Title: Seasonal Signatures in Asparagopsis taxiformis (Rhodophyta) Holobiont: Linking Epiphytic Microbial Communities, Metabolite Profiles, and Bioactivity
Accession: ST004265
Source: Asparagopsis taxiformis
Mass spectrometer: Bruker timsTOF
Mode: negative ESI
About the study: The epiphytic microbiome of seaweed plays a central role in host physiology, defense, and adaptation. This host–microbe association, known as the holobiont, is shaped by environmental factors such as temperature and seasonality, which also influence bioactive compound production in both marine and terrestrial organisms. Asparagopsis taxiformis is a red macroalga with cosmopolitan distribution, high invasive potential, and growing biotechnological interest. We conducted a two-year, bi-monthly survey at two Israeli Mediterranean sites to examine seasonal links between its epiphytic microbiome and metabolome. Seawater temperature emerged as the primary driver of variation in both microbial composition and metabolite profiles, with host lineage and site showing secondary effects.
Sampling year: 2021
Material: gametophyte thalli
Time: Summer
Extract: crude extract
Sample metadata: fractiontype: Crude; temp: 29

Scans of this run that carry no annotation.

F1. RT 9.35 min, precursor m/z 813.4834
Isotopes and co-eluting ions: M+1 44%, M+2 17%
126.905|83
251.195|49
813.482|1000

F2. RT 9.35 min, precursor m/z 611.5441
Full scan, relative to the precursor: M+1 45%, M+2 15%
281.249|1000
282.253|154

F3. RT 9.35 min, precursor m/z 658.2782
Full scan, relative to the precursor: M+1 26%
126.905|1000

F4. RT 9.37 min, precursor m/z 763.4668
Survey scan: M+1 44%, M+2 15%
126.904|21
161.101|58
287.222|23
329.291|22
763.466|1000

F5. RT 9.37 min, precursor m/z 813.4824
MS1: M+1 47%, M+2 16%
125.024|19
126.905|24
813.482|1000

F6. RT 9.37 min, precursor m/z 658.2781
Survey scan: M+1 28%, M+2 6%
126.905|1000
284.258|682

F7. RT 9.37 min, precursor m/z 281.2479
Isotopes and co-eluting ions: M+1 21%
281.249|1000

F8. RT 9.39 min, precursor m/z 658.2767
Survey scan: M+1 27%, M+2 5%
126.906|1000

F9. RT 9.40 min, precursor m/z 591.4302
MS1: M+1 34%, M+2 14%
112.986|283
126.905|368
161.101|238
241.219|686
257.211|743
321.173|230
333.209|567
349.204|904
350.208|322
591.432|1000

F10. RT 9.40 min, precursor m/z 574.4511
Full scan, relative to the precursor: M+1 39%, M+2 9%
243.197|202
250.753|79
252.750|180
254.751|118
572.437|59
574.451|1000

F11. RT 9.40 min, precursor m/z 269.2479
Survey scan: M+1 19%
269.248|1000

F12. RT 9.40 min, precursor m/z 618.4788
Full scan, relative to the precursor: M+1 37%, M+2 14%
126.905|98
255.201|110
363.176|110
363.187|138
531.375|183
532.372|155
533.372|117
601.455|306
616.427|102
618.479|1000

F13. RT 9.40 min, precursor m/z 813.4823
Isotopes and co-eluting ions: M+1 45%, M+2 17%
813.416|39
813.483|1000

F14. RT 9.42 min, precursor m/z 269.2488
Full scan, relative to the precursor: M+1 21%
269.250|1000

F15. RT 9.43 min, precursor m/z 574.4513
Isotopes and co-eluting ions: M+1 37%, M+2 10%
250.755|260
252.752|542
254.753|143
269.247|175
365.165|99
509.260|135
574.453|1000

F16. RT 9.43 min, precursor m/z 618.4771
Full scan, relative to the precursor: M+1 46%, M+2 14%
126.904|224
350.240|100
363.187|174
366.187|100
531.371|269
532.378|88
533.374|179
601.450|224
602.442|195
618.476|1000

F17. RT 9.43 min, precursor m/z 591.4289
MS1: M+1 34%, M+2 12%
116.929|219
126.904|873
161.102|190
241.217|351
255.194|478
257.212|751
258.221|200
333.209|693
349.204|980
591.430|1000

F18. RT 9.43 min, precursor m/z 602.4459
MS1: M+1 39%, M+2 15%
101.037|88
126.905|1000
269.251|206
270.252|181
600.425|86
602.445|766

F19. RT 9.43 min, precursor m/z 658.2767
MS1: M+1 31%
126.904|862
270.245|1000
284.259|825

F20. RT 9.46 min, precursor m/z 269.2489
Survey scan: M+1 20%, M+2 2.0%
252.235|34
269.249|1000

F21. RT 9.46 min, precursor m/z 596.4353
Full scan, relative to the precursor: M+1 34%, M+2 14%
126.904|55
267.233|68
361.222|54
531.373|153
532.369|128
533.352|132
534.350|91
596.436|1000

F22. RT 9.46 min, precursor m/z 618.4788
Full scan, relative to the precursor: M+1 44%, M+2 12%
363.184|354
364.186|332
531.372|575
532.373|220
601.450|302
602.453|295
618.478|1000

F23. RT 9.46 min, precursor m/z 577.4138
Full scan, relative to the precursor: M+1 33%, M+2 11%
227.200|418
241.216|293
243.199|456
254.750|213
257.213|732
269.246|205
335.189|209
349.209|414
575.442|197
577.412|1000

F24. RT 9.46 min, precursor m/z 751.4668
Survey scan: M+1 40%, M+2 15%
126.904|347
751.464|1000

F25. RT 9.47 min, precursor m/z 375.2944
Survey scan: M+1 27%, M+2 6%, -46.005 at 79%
281.251|1000

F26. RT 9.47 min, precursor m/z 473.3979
473.388|1000

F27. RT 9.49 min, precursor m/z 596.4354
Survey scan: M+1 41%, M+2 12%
360.221|56
531.377|176
533.354|96
534.363|61
596.437|1000

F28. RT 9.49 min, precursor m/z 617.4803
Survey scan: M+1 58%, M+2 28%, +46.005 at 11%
126.905|945
363.187|1000
364.183|271
369.136|201
531.371|593
532.373|261
533.377|226
601.452|563
602.451|327
617.477|266

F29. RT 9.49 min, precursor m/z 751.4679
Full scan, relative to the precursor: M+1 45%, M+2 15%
126.905|601
132.939|132
288.780|139
751.468|1000

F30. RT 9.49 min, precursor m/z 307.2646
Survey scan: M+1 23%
220.092|86
307.264|1000

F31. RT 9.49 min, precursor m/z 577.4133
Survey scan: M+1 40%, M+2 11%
126.903|201
227.203|232
230.097|122
243.196|204
252.750|128
257.210|250
336.196|134
349.203|274
575.440|134
577.412|1000

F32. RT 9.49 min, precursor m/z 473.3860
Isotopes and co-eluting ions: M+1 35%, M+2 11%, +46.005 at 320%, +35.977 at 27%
398.890|220
473.387|1000

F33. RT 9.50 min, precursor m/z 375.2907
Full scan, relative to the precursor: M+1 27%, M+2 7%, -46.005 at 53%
281.249|1000

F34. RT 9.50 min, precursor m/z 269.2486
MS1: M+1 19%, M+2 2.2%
269.249|1000

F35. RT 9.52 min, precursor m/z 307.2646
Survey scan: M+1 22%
306.200|50
307.265|1000

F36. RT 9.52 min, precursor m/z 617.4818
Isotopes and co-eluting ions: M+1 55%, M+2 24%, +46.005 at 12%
126.906|1000
144.992|288
363.184|405
364.186|836
531.372|850
532.370|634
601.452|961
602.452|915
603.446|320
617.477|575

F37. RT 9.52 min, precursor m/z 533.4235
126.906|269
473.384|1000
474.389|440
475.386|186
533.423|970

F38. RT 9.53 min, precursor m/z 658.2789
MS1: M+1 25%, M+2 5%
126.905|717
253.218|812
312.288|755
313.296|1000

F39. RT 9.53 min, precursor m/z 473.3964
473.386|1000

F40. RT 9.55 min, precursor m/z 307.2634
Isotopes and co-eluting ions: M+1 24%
290.164|268
307.265|1000

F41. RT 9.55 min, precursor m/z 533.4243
126.905|254
213.189|78
473.389|1000
474.389|372
533.424|552

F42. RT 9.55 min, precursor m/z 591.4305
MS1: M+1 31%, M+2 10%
116.928|61
126.905|521
161.101|63
257.212|1000
258.214|168
333.209|53
349.204|109
591.429|315

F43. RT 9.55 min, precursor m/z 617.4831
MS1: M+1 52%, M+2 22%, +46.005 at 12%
126.905|444
363.187|319
364.186|375
531.370|560
532.369|486
601.451|1000
602.447|301

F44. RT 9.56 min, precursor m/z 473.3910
219.089|274
457.351|340
458.363|203
473.386|1000

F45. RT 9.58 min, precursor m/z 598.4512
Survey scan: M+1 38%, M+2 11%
126.907|56
269.250|162
533.350|125
534.365|39
535.348|59
598.451|1000

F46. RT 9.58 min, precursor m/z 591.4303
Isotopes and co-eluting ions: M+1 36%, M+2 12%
112.985|29
116.928|35
126.905|163
241.215|60
257.213|1000
258.215|224
333.213|121
349.207|152
350.211|44
591.430|558

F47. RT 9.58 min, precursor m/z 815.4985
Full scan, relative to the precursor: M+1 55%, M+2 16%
126.906|172
813.496|75
815.495|1000

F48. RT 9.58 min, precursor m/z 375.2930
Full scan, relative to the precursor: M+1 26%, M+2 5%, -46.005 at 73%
299.044|1000

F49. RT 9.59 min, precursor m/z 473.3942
126.904|238
219.089|234
473.388|1000

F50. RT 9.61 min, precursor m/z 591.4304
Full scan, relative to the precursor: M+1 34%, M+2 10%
116.929|33
126.906|65
161.099|54
241.216|190
257.213|579
258.217|99
333.210|83
349.207|324
350.208|69
591.430|1000

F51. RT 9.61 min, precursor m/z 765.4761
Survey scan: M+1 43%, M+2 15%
225.010|6
253.218|32
301.219|26
529.258|48
530.263|14
702.539|6
765.482|1000

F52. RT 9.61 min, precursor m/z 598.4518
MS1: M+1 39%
126.906|67
269.247|588
533.348|151
534.356|109
535.365|65
598.450|1000

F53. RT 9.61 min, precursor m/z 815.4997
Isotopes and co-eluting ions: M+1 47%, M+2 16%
126.905|144
815.495|1000

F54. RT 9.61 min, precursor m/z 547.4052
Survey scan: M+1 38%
213.185|697
227.200|834
333.196|310
547.403|1000

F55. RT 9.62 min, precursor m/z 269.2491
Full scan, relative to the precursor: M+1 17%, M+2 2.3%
269.248|1000

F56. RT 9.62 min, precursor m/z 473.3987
126.904|365
473.396|1000

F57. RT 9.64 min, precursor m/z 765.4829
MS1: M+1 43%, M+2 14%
225.008|5
765.483|1000

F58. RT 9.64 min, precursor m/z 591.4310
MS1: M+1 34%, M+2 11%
126.903|112
161.101|150
241.219|106
257.211|280
258.216|77
349.206|506
350.201|67
363.221|65
589.454|62
591.429|1000

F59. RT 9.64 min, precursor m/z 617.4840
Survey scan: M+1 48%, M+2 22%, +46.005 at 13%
363.183|695
531.371|807
532.379|214
601.452|1000
602.446|461
603.452|173
617.479|309

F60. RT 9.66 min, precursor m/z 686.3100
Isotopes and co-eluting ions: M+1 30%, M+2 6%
641.576|1000
642.568|443

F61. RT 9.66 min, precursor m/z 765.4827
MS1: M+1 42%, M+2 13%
529.258|6
765.483|1000

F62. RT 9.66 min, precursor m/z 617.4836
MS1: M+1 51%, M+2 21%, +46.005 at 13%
363.187|611
364.187|323
531.369|1000
586.881|261
601.452|646
602.455|393
603.457|148
617.485|327

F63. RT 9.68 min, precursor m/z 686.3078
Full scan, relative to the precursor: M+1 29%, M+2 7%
641.568|1000
642.556|544
642.567|537

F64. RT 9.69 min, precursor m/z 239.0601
221.063|707
223.027|1000

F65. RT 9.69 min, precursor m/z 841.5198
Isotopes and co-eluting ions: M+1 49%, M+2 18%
225.005|39
839.454|47
839.494|211
841.514|1000

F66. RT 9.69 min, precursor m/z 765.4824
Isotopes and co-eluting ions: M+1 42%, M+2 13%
765.483|1000

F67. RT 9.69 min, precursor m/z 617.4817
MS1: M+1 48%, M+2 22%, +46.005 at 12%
126.904|348
363.183|961
364.188|414
531.371|371
532.376|621
601.448|1000
602.457|324
617.478|266

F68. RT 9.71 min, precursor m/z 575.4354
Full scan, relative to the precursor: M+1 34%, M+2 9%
239.203|170
241.217|568
252.751|133
254.748|122
321.176|191
333.211|1000
334.219|94
573.428|63
575.434|960

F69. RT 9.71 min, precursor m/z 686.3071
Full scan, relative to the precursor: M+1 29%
303.008|336
312.294|453
641.574|1000
642.574|584

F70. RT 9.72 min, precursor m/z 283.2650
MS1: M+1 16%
282.251|154
283.264|1000

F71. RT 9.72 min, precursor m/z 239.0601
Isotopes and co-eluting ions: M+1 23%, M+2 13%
221.068|552
223.027|1000

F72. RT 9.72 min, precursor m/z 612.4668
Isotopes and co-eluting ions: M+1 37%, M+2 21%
281.251|736
282.252|411
283.261|281
533.354|333
534.357|439
612.468|1000

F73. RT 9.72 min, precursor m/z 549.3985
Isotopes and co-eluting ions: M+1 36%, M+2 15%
531.368|219
549.396|1000

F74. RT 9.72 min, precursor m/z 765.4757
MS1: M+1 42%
225.007|6
765.483|1000

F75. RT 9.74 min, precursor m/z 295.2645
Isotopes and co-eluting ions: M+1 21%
295.265|1000

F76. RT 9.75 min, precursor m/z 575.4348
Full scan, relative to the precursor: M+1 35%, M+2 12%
239.193|83
241.218|211
250.754|85
252.751|112
254.751|117
333.210|1000
334.216|105
335.207|164
366.172|74
575.437|881

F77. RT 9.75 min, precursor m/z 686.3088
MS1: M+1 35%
312.292|984
313.297|320
641.576|1000
642.578|744

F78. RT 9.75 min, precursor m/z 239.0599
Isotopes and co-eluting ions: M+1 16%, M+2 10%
221.066|1000
223.028|623
224.030|428

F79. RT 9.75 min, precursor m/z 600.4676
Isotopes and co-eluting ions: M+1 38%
126.905|753
269.250|129
598.452|90
600.464|1000

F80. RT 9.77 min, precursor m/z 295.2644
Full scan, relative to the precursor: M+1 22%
295.265|1000

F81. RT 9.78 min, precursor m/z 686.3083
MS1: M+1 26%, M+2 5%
312.292|203
313.297|186
641.575|1000
642.573|180

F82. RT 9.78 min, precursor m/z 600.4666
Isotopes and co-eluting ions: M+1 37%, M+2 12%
126.905|660
269.246|115
463.277|69
534.354|96
535.352|63
598.401|69
598.449|67
600.467|1000

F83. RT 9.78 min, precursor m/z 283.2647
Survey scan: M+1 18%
282.252|334
283.265|1000

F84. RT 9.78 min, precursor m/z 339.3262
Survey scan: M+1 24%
295.265|109
339.327|1000

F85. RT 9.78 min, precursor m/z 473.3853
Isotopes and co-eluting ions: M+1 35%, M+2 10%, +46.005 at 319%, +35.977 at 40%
458.349|173
473.384|1000

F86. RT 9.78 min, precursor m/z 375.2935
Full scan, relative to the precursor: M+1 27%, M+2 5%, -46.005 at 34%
281.252|1000

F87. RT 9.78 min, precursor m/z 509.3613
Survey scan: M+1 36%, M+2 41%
509.263|1000

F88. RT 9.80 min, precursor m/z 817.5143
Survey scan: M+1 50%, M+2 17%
815.491|118
817.511|1000

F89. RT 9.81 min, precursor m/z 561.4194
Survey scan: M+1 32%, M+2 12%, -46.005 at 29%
126.906|130
227.199|1000
228.207|130
241.218|806
333.212|494
561.423|701

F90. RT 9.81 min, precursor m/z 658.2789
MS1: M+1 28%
284.252|1000
284.263|1000

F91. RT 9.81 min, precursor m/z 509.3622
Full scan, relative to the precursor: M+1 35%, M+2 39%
282.210|1000
367.363|977

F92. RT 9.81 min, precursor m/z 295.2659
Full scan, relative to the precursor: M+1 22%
295.265|1000

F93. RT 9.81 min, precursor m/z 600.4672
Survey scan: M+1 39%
126.905|1000
269.238|126
269.249|224
295.269|111
535.351|95
600.468|900

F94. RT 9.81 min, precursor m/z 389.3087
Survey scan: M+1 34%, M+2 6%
329.285|1000

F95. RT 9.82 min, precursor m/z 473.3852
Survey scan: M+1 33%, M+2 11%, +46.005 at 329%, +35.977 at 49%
243.238|262
473.386|1000

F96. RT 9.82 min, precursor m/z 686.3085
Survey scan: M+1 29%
126.902|244
269.212|222
312.292|534
641.577|1000
642.574|222
651.491|614

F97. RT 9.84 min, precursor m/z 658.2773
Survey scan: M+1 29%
284.258|1000
439.247|1000
656.426|974

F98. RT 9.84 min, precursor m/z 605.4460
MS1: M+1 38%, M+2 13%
126.906|132
241.210|73
241.218|85
349.207|77
363.223|228
605.444|1000

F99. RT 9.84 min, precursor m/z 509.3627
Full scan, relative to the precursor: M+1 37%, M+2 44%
126.903|1000

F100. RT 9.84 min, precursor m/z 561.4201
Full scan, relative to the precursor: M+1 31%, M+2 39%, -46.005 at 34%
227.204|1000
228.206|201
241.216|360
255.233|259
561.419|328

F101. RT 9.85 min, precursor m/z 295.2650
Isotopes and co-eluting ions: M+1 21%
151.760|29
295.265|1000

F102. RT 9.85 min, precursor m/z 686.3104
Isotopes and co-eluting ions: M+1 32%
312.293|275
411.291|209
641.573|1000
642.571|326
651.492|260
652.488|198

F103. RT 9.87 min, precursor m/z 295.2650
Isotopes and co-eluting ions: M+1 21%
219.099|29
295.264|1000

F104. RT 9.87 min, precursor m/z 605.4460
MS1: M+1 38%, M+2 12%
126.905|121
241.217|167
242.221|76
363.222|201
605.445|1000

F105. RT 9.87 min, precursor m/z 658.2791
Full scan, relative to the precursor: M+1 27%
284.259|1000

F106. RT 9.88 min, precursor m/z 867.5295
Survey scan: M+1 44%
126.906|207
255.233|234
867.533|1000

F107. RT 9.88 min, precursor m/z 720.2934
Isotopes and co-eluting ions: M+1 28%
126.906|532
254.215|231
284.298|347
312.290|1000
328.288|468

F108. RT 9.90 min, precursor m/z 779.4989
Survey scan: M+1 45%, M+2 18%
451.379|58
779.500|1000

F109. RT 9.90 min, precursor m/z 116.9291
100.925|1000

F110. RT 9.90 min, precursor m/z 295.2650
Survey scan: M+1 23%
295.264|1000

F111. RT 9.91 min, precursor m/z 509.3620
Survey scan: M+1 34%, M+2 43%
126.905|1000

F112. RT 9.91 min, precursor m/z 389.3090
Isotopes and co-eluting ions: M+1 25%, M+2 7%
329.280|1000
329.289|951

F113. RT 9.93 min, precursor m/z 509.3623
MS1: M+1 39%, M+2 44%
509.265|1000

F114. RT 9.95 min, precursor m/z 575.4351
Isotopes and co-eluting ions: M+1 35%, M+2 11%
241.218|1000
242.222|164
250.753|43
252.749|26
254.749|36
333.209|182
415.284|22
575.435|736

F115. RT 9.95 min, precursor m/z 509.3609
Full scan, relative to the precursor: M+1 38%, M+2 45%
126.904|1000

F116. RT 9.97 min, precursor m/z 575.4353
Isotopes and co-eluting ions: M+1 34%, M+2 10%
241.218|1000
242.224|120
243.226|34
252.751|79
254.748|36
333.211|272
334.214|64
575.435|961

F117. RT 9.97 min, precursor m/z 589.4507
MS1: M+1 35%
112.986|762
116.930|369
257.207|385
347.225|1000
559.857|312
589.447|894

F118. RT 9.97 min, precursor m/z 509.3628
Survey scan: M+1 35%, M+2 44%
126.905|1000
